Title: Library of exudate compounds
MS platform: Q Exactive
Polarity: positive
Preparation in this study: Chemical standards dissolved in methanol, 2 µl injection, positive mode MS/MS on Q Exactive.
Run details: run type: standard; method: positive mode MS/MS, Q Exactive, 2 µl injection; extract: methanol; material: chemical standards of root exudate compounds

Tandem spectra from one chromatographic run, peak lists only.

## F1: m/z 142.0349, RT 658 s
masses = np.array([58.0662,85.0770,98.0721,101.0091,112.0877,113.0914,119.0196,120.0206,124.0248,137.0301,142.0355])
heights = np.array([46,179,100,140,339,42,1000,96,68,289,897])

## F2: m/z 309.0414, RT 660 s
masses = np.array([59.0615,60.0567,244.0228,245.0181,261.0316,262.0327,263.0293,264.0318,285.0488,286.0450])
heights = np.array([1000,88,28,61,48,293,553,57,43,69])

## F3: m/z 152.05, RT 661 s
masses = np.array([58.0663,59.0741,89.0606,89.0904,106.1171,108.0280,116.9627,120.0037,152.0478])
heights = np.array([125,175,16,9,13,8,7,7,1000])

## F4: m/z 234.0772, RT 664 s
masses = np.array([88.0224,112.0740,144.9935,145.9962,171.0629,173.0815,189.0727,194.0282,212.0391,217.1078,234.0778])
heights = np.array([14,179,684,15,25,16,21,116,29,62,1000])

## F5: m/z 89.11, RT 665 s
masses = np.array([70.0662,72.0454,72.0818])
heights = np.array([110,134,1000])

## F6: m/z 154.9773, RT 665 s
masses = np.array([58.0663,59.0741,69.9621,95.0612,131.9619,149.9725,154.9779])
heights = np.array([45,37,56,177,728,1000,84])

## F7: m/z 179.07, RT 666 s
masses = np.array([54.0148,58.8895,59.0502,73.0294,88.0225,89.0258,97.0024,109.0493,110.0333,136.0597,136.8998,162.0392,177.1777])
heights = np.array([24,31,76,39,408,51,41,486,80,524,38,1000,42])

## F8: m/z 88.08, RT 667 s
masses = np.array([70.0662,72.0454,72.0818,88.0766])
heights = np.array([250,58,371,1000])

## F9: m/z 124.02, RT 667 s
masses = np.array([101.0091,105.0748,119.0196,120.0204])
heights = np.array([109,49,1000,88])

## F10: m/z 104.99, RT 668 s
masses = np.array([53.0395,56.0506,57.0347,57.0538,58.0663,70.0661,74.0612,88.0766])
heights = np.array([35,678,63,41,299,650,34,1000])

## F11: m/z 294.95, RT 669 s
masses = np.array([88.0764,157.0499,184.0203,203.0921,219.0212,240.0824,247.0447,248.0466,249.0501,254.0084,254.0339,272.0472,273.0487,276.1439,290.0582,291.0576,294.9528])
heights = np.array([22,30,132,20,86,102,22,33,22,146,31,660,43,36,1000,138,751])

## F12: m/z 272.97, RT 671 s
masses = np.array([59.0273,70.0421,203.0327,212.8737,232.0263,250.0363,272.9703])
heights = np.array([38,45,51,51,222,54,1000])

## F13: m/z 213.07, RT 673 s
masses = np.array([88.0767,90.0922,144.0511,154.0452,172.0461,173.0472,190.0567,191.0585,213.0733])
heights = np.array([96,42,115,67,820,87,1000,128,31])

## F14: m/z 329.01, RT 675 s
masses = np.array([98.9850,104.9931,174.9928,176.9899,247.0049,248.0067,251.0006,252.9981,329.0070])
heights = np.array([1000,316,400,155,283,47,58,151,45])

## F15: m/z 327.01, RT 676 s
masses = np.array([98.9850,174.9928,251.0012,327.0139])
heights = np.array([1000,733,315,40])

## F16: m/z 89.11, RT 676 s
masses = np.array([55.0553,70.0662,71.0693,72.0454,72.0818,73.0852])
heights = np.array([34,151,26,205,1000,30])

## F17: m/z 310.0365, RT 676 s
masses = np.array([59.0615,60.0567,245.0189,263.0293,264.0307,265.0271,286.0457,287.0481,288.0250,306.0351])
heights = np.array([357,1000,30,302,123,24,29,22,28,22])

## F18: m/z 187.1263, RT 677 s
masses = np.array([83.0864,88.0224,104.9930,105.0488,116.9865,130.9388,142.0689,164.0233,187.1270])
heights = np.array([133,822,592,46,37,19,48,17,1000])

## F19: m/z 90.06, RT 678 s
masses = np.array([55.0553,72.0454,72.0818,73.0852])
heights = np.array([43,219,1000,86])

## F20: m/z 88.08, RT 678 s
masses = np.array([70.0662,71.0695,72.0454,72.0818,88.0766])
heights = np.array([233,10,71,214,1000])

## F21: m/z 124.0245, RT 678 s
masses = np.array([101.0091,119.0196,120.0204])
heights = np.array([105,1000,80])

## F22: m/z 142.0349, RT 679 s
masses = np.array([58.0661,71.0614,85.0769,98.0720,98.9761,101.0093,112.0877,117.9899,119.0196,120.0205,124.0249,137.0300,142.0355])
heights = np.array([38,23,155,80,23,120,290,23,1000,88,49,246,795])

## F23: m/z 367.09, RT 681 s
masses = np.array([59.0615,60.0567,309.0422,310.0369])
heights = np.array([704,1000,57,121])

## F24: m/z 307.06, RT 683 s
masses = np.array([219.1751,220.1788,225.0116,243.0207,244.0220,261.0314,262.0328,266.0375,284.0467,285.0485])
heights = np.array([164,43,27,149,21,1000,161,21,119,26])

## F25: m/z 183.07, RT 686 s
masses = np.array([60.0564,98.9760,101.0090,116.9865,118.0467,119.0196,124.0246,134.9967,137.0301,141.9867,142.0353,142.0466,143.0307,160.0457,160.0574,161.0302,161.0589,165.9975,178.0687,179.0407])
heights = np.array([23,25,21,28,54,131,29,29,52,319,288,96,25,170,1000,58,79,53,113,62])

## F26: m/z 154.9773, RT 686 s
masses = np.array([60.0567,69.9621,95.0612,131.9619,149.9725,154.9779])
heights = np.array([146,49,157,593,1000,92])

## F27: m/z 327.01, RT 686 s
masses = np.array([98.9850,174.9928,251.0011,303.0690,304.0684,327.0123])
heights = np.array([1000,714,311,21,73,61])

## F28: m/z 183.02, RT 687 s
masses = np.array([98.9761,116.9865,118.0470,119.0195,134.9972,137.0298,141.9867,142.0354,142.0468,143.0308,160.0574,161.0298,161.0589,165.9981,178.0687,179.0406])
heights = np.array([30,29,38,101,23,26,338,221,121,21,1000,40,61,50,78,26])

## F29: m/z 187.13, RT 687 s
masses = np.array([83.0865,88.0225,104.9931,105.0490,124.0375,142.0692,163.0179,187.1270])
heights = np.array([121,756,466,42,43,39,15,1000])

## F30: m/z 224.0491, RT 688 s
masses = np.array([82.0385,142.0356,149.0240,160.0454,160.0572,161.0301,177.0552,178.0681,179.0407])
heights = np.array([1000,101,73,55,310,81,45,39,91])

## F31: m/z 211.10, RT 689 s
masses = np.array([60.0568,108.0583,152.0479,153.0515])
heights = np.array([310,264,1000,39])

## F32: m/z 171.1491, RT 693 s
masses = np.array([72.0454,83.0867,89.0719,171.1498])
heights = np.array([198,47,429,1000])

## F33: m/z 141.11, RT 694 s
masses = np.array([56.9658,71.0615,85.0770,98.0721,98.9762,99.9793,100.0364,101.0091,112.0877,116.9866,117.9903,118.0360,118.0469,119.0196,124.0250,134.9970,136.0004,136.0573,137.0300,141.1140])
heights = np.array([44,21,246,126,253,47,57,129,444,324,52,55,360,1000,73,279,28,145,297,885])

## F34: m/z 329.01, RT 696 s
masses = np.array([98.9850,104.9931,174.9927,176.9898,247.0052,251.0015,252.9983])
heights = np.array([1000,49,382,149,52,69,139])

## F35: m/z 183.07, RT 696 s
masses = np.array([118.0468,119.0197,141.9867,142.0354,142.0467,143.0296,160.0573,161.0584,165.9977,178.0681,179.0405])
heights = np.array([42,48,360,104,98,24,1000,98,42,117,21])

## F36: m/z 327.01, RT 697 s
masses = np.array([98.9850,174.9928,251.0010,304.0670,327.0099])
heights = np.array([1000,688,289,41,20])

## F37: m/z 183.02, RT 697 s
masses = np.array([118.0469,119.0193,141.9867,142.0352,142.0467,143.0298,160.0572,161.0582,165.9979,178.0681])
heights = np.array([32,35,352,73,91,25,1000,69,44,101])

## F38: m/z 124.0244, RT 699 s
masses = np.array([101.0091,111.0214,119.0196,120.0204])
heights = np.array([108,39,1000,85])

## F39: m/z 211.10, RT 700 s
masses = np.array([60.0567,108.0582,149.0602,152.0478])
heights = np.array([280,256,33,1000])

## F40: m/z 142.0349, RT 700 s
masses = np.array([85.0769,98.0723,100.0364,101.0091,112.0878,118.0469,119.0196,119.0472,120.0207,124.0250,136.0571,137.0300,138.0305,142.0356])
heights = np.array([110,66,75,124,227,453,1000,23,74,56,160,366,25,854])

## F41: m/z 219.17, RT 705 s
masses = np.array([60.0566,76.9240,159.0837,161.0801,177.9924,196.0032,203.1442,205.1593])
heights = np.array([605,155,244,165,834,217,361,1000])

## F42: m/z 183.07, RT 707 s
masses = np.array([118.0468,119.0194,141.9867,142.0353,142.0466,143.0300,160.0572,161.0584,165.9982,178.0679,179.0412])
heights = np.array([33,49,340,84,100,27,1000,94,45,101,21])

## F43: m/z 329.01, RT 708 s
masses = np.array([98.9849,104.9930,174.9926,176.9896,247.0046,251.0014,252.9975])
heights = np.array([1000,96,270,143,80,75,145])

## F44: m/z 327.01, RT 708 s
masses = np.array([98.9850,174.9927,251.0011,303.0706,304.0681,327.0087])
heights = np.array([1000,736,274,20,53,40])

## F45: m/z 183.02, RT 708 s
masses = np.array([118.0467,119.0194,141.9867,142.0352,142.0466,143.0302,160.0572,161.0582,165.9979,178.0680])
heights = np.array([41,44,356,98,100,32,1000,64,39,114])

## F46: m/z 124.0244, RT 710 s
masses = np.array([101.0090,111.0211,119.0195,120.0202])
heights = np.array([106,29,1000,92])

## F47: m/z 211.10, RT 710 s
masses = np.array([60.0567,108.0581,152.0477,211.0960])
heights = np.array([288,251,1000,30])

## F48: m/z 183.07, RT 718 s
masses = np.array([118.0469,119.0195,134.9970,137.0302,141.9866,142.0354,142.0467,143.0310,160.0573,161.0302,161.0585,165.9980,178.0689,179.0406])
heights = np.array([31,102,21,32,353,212,94,25,1000,32,80,44,99,41])

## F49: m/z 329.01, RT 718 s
masses = np.array([98.9850,104.9930,174.9928,176.9900,247.0047,248.0063,251.0009,252.9981,329.0064])
heights = np.array([1000,259,397,172,259,39,104,151,37])

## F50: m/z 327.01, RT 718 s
masses = np.array([98.9850,174.9928,251.0009,304.0675,327.0101])
heights = np.array([1000,746,337,49,41])

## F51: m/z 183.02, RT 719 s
masses = np.array([98.9761,116.9865,118.0469,119.0197,124.0250,134.9970,137.0298,141.9867,142.0354,142.0468,143.0299,160.0573,161.0310,161.0583,165.9978,178.0688,179.0406])
heights = np.array([24,22,39,85,22,25,21,344,224,111,35,1000,30,61,39,68,22])

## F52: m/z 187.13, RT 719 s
masses = np.array([83.0864,88.0224,104.9931,105.0488,142.0690,187.1269])
heights = np.array([67,683,560,43,19,1000])

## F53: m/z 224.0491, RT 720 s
masses = np.array([82.0385,142.0358,142.0458,149.0240,160.0454,160.0574,161.0297,161.0589,177.0548,179.0402,219.0200])
heights = np.array([1000,141,22,78,79,290,125,25,59,108,22])

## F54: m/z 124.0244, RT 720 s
masses = np.array([101.0091,111.0214,119.0195,120.0203])
heights = np.array([113,21,1000,87])

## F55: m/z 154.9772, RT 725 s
masses = np.array([59.0740,60.0567,69.9620,95.0612,109.1017,131.9619,149.9724,154.9781])
heights = np.array([24,49,55,163,41,664,1000,76])

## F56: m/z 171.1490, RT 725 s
masses = np.array([72.0454,83.0865,89.0718,171.1498])
heights = np.array([204,40,443,1000])

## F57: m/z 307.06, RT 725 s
masses = np.array([219.1750,220.1785,225.0108,243.0204,261.0314,262.0327,284.0471,285.0095,285.0502])
heights = np.array([213,61,30,124,1000,181,118,24,28])

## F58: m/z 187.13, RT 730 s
masses = np.array([83.0865,88.0224,104.9931,105.0490,105.9962,142.0690,163.0187,187.1270])
heights = np.array([110,747,680,39,16,39,18,1000])

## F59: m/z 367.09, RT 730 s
masses = np.array([59.0615,60.0567,309.0417,310.0370])
heights = np.array([720,1000,62,119])

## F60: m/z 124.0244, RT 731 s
masses = np.array([100.0251,101.0091,111.0212,119.0195,120.0203])
heights = np.array([21,116,24,1000,86])

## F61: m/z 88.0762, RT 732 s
masses = np.array([70.0661,71.0695,72.0454,72.0818,88.0766])
heights = np.array([250,8,70,101,1000])

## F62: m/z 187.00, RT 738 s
masses = np.array([83.0865,88.0224,104.9930,105.0489,130.9390,142.0691,163.0188,181.0294])
heights = np.array([105,1000,904,51,23,25,63,52])

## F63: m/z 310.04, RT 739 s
masses = np.array([59.0615,60.0567,263.0295,264.0316,287.0072])
heights = np.array([161,1000,102,31,25])
